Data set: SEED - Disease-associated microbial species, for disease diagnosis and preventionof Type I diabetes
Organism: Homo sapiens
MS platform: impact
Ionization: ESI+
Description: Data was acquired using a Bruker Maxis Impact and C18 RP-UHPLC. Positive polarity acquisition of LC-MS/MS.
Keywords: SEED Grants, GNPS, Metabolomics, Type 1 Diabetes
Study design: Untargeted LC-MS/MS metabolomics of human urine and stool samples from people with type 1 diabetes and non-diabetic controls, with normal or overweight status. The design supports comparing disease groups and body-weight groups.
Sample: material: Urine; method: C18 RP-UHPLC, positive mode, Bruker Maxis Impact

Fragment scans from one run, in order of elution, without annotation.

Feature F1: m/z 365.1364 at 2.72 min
105.0336 11
149.0580 7
202.1103 8
243.1003 9
261.0651 9
347.1659 38
348.1769 10
349.1783 8
363.1639 12
365.1370 100

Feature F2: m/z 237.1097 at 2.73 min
98.9770 10
105.0338 29
105.0709 15
174.9856 14
197.0479 14
198.9276 16
216.9386 18
218.1528 12
219.1512 11
234.9519 100

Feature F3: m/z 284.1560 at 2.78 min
114.0654 6
167.0702 6
197.0467 6
215.0588 15
233.0706 17
244.9362 6
265.1418 100
266.1432 21
282.1397 10
284.1558 37

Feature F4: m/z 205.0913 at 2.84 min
100.9912 42
119.0029 48
126.0441 29
137.0129 28
139.0522 42
145.0176 41
161.0657 43
163.0284 100
181.0383 59
189.0437 25

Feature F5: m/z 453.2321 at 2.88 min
149.0617 2
239.1258 7
251.1261 3
389.2183 3
391.1948 4
435.2216 61
436.2257 17
437.2299 2
451.2164 67
453.2318 100

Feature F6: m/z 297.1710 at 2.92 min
193.0415 7
193.1340 9
197.0141 6
233.1660 18
251.1769 11
261.1599 36
279.1702 68
280.1716 9
295.1542 11
297.1738 100

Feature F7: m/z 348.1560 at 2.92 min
137.0597 17
167.0711 17
241.0769 12
247.0824 11
248.1021 16
263.0906 12
278.1142 100
279.1151 17
316.1300 17
348.1548 31

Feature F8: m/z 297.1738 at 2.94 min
191.1551 22
213.0439 34
231.0541 81
233.1641 18
237.1596 23
249.0647 48
261.1602 48
279.1714 92
295.1526 18
297.1754 100

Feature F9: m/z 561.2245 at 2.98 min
213.0440 11
231.0548 39
232.0583 4
249.0654 69
250.0687 5
387.1345 100
388.1375 19
389.1403 4
405.1453 5

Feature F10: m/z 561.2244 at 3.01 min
213.0444 12
231.0551 44
232.0585 3
249.0656 73
250.0686 6
337.1054 2
387.1346 100
388.1383 18
389.1403 4
405.1454 5

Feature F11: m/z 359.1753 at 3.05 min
181.0541 7
199.0646 30
215.0607 7
217.0755 82
218.0788 6
233.0701 12
235.0863 100
236.0896 8
253.0963 4
359.1741 3

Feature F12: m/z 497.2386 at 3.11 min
267.1585 2
437.2381 13
438.2417 3
495.2443 100
497.2427 13
